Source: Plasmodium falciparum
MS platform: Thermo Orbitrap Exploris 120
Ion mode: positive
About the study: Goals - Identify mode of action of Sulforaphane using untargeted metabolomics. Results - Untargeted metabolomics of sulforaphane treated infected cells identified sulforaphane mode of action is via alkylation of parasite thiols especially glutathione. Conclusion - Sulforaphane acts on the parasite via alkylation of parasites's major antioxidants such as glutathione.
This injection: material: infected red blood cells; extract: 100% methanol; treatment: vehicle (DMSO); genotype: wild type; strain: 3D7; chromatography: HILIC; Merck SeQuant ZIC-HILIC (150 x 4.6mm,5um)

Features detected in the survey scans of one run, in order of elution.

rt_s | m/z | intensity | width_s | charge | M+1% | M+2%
194 | 773.819 | 1.3e6 | 16 | - | - | -
194 | 720.454 | 1.2e6 | 10 | - | - | -
194 | 846.403 | 7.4e5 | 11 | - | - | -
194 | 452.314 | 7.3e5 | 16 | - | - | -
194 | 481.348 | 6.3e5 | 15 | - | - | -
195 | 778.710 | 1.1e6 | 5 | - | - | -
195 | 660.600 | 1.1e6 | 17 | - | - | -
195 | 832.520 | 1.0e6 | 11 | - | - | -
195 | 835.396 | 8.9e5 | 9 | - | - | -
195 | 520.332 | 8.6e5 | 15 | - | - | -
195 | 214.180 | 7.2e5 | 13 | - | - | -
196 | 400.342 | 2.9e6 | 26 | - | - | -
196 | 715.750 | 1.4e6 | 18 | - | - | -
196 | 720.355 | 8.3e5 | 4 | - | - | -
196 | 651.189 | 8.0e5 | 8 | - | - | -
196 | 769.038 | 7.8e5 | 4 | - | - | -
196 | 752.723 | 7.0e5 | 11 | - | - | -
196 | 983.324 | 6.2e5 | 10 | - | - | -
197 | 466.329 | 2.1e6 | 25 | - | - | -
197 | 729.160 | 1.2e6 | 15 | - | - | -
198 | 453.845 | 2.4e6 | 34 | - | - | -
198 | 715.951 | 1.4e6 | 17 | - | - | -
198 | 627.497 | 8.7e5 | 10 | - | - | -
198 | 729.058 | 7.8e5 | 5 | - | - | -
198 | 684.340 | 7.5e5 | 13 | - | - | -
198 | 837.619 | 6.0e5 | 30 | - | - | -
199 | 226.180 | 2.5e6 | 10 | - | - | -
199 | 244.191 | 2.0e6 | 9 | - | - | -
199 | 482.361 | 1.2e6 | 20 | - | - | -
199 | 768.815 | 8.7e5 | 7 | - | - | -
199 | 725.124 | 8.7e5 | 13 | - | - | -
199 | 791.372 | 7.2e5 | 7 | - | - | -
199 | 631.900 | 6.2e5 | 9 | - | - | -
199 | 685.334 | 1.3e6 | 6 | - | - | -
199 | 476.307 | 1.2e6 | 15 | - | - | -
199 | 728.959 | 1.1e6 | 12 | - | - | -
199 | 846.028 | 8.4e5 | 10 | - | - | -
199 | 690.880 | 8.0e5 | 6 | - | - | -
199 | 680.247 | 7.3e5 | 15 | - | - | -
199 | 744.578 | 6.2e5 | 8 | - | - | -
199 | 494.361 | 5.4e5 | 7 | - | - | -
200 | 432.280 | 1.7e6 | 11 | - | - | -
200 | 749.360 | 1.4e6 | 9 | - | - | -
201 | 237.170 | 2.7e6 | 12 | - | - | -
201 | 684.523 | 1.3e6 | 19 | - | - | -
201 | 640.588 | 1.1e6 | 12 | - | - | -
201 | 763.812 | 9.6e5 | 10 | - | - | -
201 | 692.437 | 8.6e5 | 8 | - | - | -
201 | 240.087 | 7.6e5 | 5 | - | - | -
201 | 645.709 | 6.9e5 | 7 | - | - | -
201 | 301.118 | 6.2e5 | 9 | - | - | -
202 | 648.137 | 8.0e5 | 10 | - | - | -
202 | 768.592 | 7.7e5 | 10 | - | - | -
202 | 660.143 | 7.7e5 | 16 | - | - | -
203 | 333.145 | 1.1e6 | 8 | - | - | -
203 | 811.669 | 7.6e5 | 55 | - | - | -
203 | 790.995 | 7.0e5 | 8 | - | - | -
203 | 338.342 | 6.9e5 | 33 | - | - | -
203 | 747.095 | 5.5e5 | 4 | - | - | -
204 | 696.539 | 2.7e6 | 15 | 1 | 42 | -
204 | 636.504 | 1.3e6 | 13 | - | - | -
204 | 684.432 | 1.1e6 | 7 | - | - | -
204 | 707.146 | 1.1e6 | 15 | - | - | -
204 | 697.940 | 9.8e5 | 8 | - | - | -
204 | 400.244 | 7.9e5 | 15 | - | - | -
204 | 675.648 | 7.3e5 | 12 | - | - | -
204 | 672.243 | 7.2e5 | 15 | - | - | -
204 | 945.587 | 6.5e5 | 5 | - | - | -
204 | 276.196 | 5.5e5 | 5 | - | - | -
204 | 632.674 | 5.1e5 | 9 | - | - | -
205 | 388.254 | 2.1e6 | 10 | - | - | -
205 | 75.613 | 1.6e6 | 16 | - | - | -
205 | 636.313 | 1.6e6 | 11 | - | - | -
205 | 664.238 | 1.5e6 | 5 | - | - | -
205 | 343.296 | 1.3e6 | 10 | - | - | -
205 | 632.583 | 1.3e6 | 19 | - | - | -
205 | 636.494 | 8.4e5 | 9 | - | - | -
205 | 785.741 | 6.9e5 | 9 | - | - | -
205 | 146.118 | 6.8e5 | 5 | - | - | -
205 | 661.418 | 6.6e5 | 5 | - | - | -
206 | 193.143 | 2.1e6 | 5 | - | - | -
206 | 720.454 | 9.9e5 | 7 | - | - | -
206 | 754.252 | 8.7e5 | 6 | - | - | -
206 | 651.411 | 8.4e5 | 12 | - | - | -
206 | 212.165 | 8.0e5 | 6 | - | - | -
206 | 688.525 | 7.3e5 | 5 | - | - | -
206 | 680.339 | 7.2e5 | 6 | - | - | -
206 | 681.031 | 6.4e5 | 8 | - | - | -
206 | 245.186 | 5.7e5 | 13 | - | - | -
206 | 656.779 | 5.2e5 | 8 | - | - | -
207 | 632.300 | 1.2e6 | 8 | - | - | -
207 | 223.154 | 1.1e6 | 6 | - | - | -
207 | 689.736 | 8.9e5 | 14 | - | - | -
207 | 624.305 | 6.9e5 | 5 | - | - | -
207 | 720.153 | 4.8e5 | 8 | - | - | -
208 | 283.175 | 3.0e6 | 5 | - | - | -
208 | 227.677 | 2.3e6 | 5 | - | - | -
208 | 475.326 | 2.0e6 | 5 | - | - | -
208 | 315.134 | 1.8e6 | 11 | - | - | -
208 | 526.372 | 1.4e6 | 5 | - | - | -
208 | 239.139 | 1.4e6 | 5 | - | - | -
208 | 410.240 | 1.3e6 | 5 | - | - | -
208 | 242.102 | 1.2e6 | 4 | - | - | -
208 | 426.322 | 1.2e6 | 5 | - | - | -
208 | 825.570 | 1.2e6 | 4 | - | - | -
208 | 660.691 | 1.0e6 | 12 | - | - | -
208 | 720.354 | 9.8e5 | 6 | - | - | -
208 | 415.255 | 7.3e5 | 4 | - | - | -
208 | 544.230 | 6.1e5 | 4 | - | - | -
209 | 371.265 | 2.7e6 | 5 | - | - | -
209 | 256.175 | 2.6e6 | 4 | - | - | -
209 | 500.272 | 2.5e6 | 5 | - | - | -
209 | 456.245 | 1.8e6 | 4 | - | - | -
209 | 393.166 | 1.7e6 | 3 | - | - | -
209 | 231.170 | 1.5e6 | 4 | - | - | -
209 | 671.351 | 1.5e6 | 4 | - | - | -
209 | 433.266 | 1.4e6 | 4 | - | - | -
209 | 336.179 | 1.2e6 | 4 | - | - | -
209 | 258.097 | 8.8e5 | 3 | - | - | -
209 | 496.380 | 8.1e5 | 5 | - | - | -
209 | 228.123 | 8.1e5 | 5 | - | - | -
209 | 172.133 | 7.2e5 | 25 | - | - | -
209 | 527.250 | 7.1e5 | 4 | - | - | -
209 | 368.229 | 6.4e5 | 3 | - | - | -
209 | 664.147 | 6.2e5 | 5 | - | - | -
209 | 672.609 | 4.7e5 | 8 | - | - | -
209 | 256.639 | 1.5e6 | 4 | - | - | -
209 | 383.296 | 1.1e6 | 5 | - | - | -
209 | 727.341 | 7.7e5 | 4 | - | - | -
209 | 484.745 | 6.4e5 | 4 | - | - | -
209 | 575.433 | 4.7e5 | 5 | - | - | -
209 | 469.357 | 4.6e5 | 6 | - | - | -
209 | 184.073 | 3.5e5 | 27 | - | - | -
210 | 355.223 | 2.4e6 | 7 | - | - | -
210 | 209.165 | 7.5e5 | 16 | - | - | -
210 | 549.748 | 7.3e5 | 5 | 2 | 68 | -
210 | 337.212 | 3.1e5 | 5 | - | - | -
211 | 395.215 | 2.4e6 | 6 | - | - | -
211 | 308.568 | 6.1e5 | 7 | - | - | -
211 | 389.812 | 6.1e5 | 11 | - | - | -
211 | 228.173 | 4.9e5 | 15 | - | - | -
211 | 440.251 | 4.2e5 | 7 | - | - | -
211 | 923.690 | 3.0e5 | 4 | - | - | -
211 | 708.545 | 2.4e5 | 17 | - | - | -
211 | 188.128 | 2.3e5 | 5 | - | - | -
212 | 442.266 | 6.5e5 | 8 | - | - | -
212 | 835.604 | 3.8e5 | 28 | - | - | -
212 | 252.189 | 2.6e5 | 6 | - | - | -
213 | 348.773 | 2.2e6 | 16 | 2 | 39 | -
213 | 418.291 | 1.8e6 | 11 | 1 | 26 | -
213 | 259.165 | 9.4e5 | 17 | - | - | -
213 | 356.273 | 8.3e5 | 9 | 2 | 54 | -
213 | 166.089 | 6.8e5 | 94 | - | - | -
213 | 422.184 | 4.0e5 | 8 | - | - | -
213 | 170.118 | 4.0e5 | 12 | - | - | -
213 | 106.086 | 3.6e5 | 94 | - | - | -
213 | 245.150 | 3.6e5 | 25 | - | - | -
213 | 791.563 | 3.3e5 | 28 | - | - | -
213 | 226.180 | 2.9e5 | 13 | - | - | -
213 | 717.526 | 2.5e5 | 18 | - | - | -
214 | 369.352 | 8.8e5 | 31 | 1 | 33 | -
214 | 198.076 | 8.4e5 | 22 | - | - | -
214 | 227.168 | 5.6e5 | 11 | - | - | -
214 | 146.118 | 3.8e5 | 23 | - | - | -
214 | 190.107 | 3.8e5 | 35 | - | - | -
214 | 764.597 | 3.4e5 | 26 | - | - | -
214 | 807.630 | 2.7e5 | 14 | - | - | -
214 | 213.123 | 2.7e5 | 89 | - | - | -
214 | 359.218 | 2.6e5 | 8 | - | - | -
214 | 728.523 | 2.4e5 | 20 | - | - | -
214 | 86.060 | 2.4e5 | 72 | - | - | -
215 | 178.144 | 5.8e5 | 44 | - | - | -
215 | 771.574 | 4.1e5 | 30 | - | - | -
215 | 272.233 | 3.9e5 | 18 | - | - | -
215 | 213.095 | 3.6e5 | 19 | - | - | -
215 | 760.526 | 3.5e5 | 11 | - | - | -
215 | 229.182 | 3.2e5 | 10 | - | - | -
215 | 769.558 | 2.5e5 | 28 | - | - | -
215 | 212.101 | 2.5e5 | 15 | - | - | -
216 | 760.643 | 4.1e5 | 29 | - | - | -
216 | 796.585 | 4.1e5 | 34 | - | - | -
216 | 616.177 | 3.9e5 | 37 | - | - | -
216 | 247.166 | 3.9e5 | 13 | - | - | -
216 | 760.513 | 3.3e5 | 14 | - | - | -
216 | 86.953 | 3.2e5 | 26 | - | - | -
216 | 419.214 | 3.1e5 | 10 | - | - | -
216 | 798.601 | 3.0e5 | 27 | - | - | -
216 | 78.176 | 3.0e5 | 26 | - | - | -
216 | 763.854 | 3.0e5 | 7 | - | - | -
216 | 690.563 | 2.9e5 | 20 | - | - | -
216 | 717.591 | 2.8e5 | 17 | - | - | -
216 | 383.331 | 2.6e5 | 27 | - | - | -
216 | 212.149 | 2.5e5 | 17 | - | - | -
216 | 81.619 | 2.5e5 | 50 | - | - | -
216 | 969.658 | 2.3e5 | 17 | - | - | -
216 | 81.507 | 2.2e5 | 24 | - | - | -
217 | 224.128 | 6.9e5 | 105 | - | - | -
217 | 663.119 | 5.8e5 | 4 | - | - | -
217 | 658.817 | 3.6e5 | 10 | - | - | -
217 | 87.512 | 3.2e5 | 44 | - | - | -
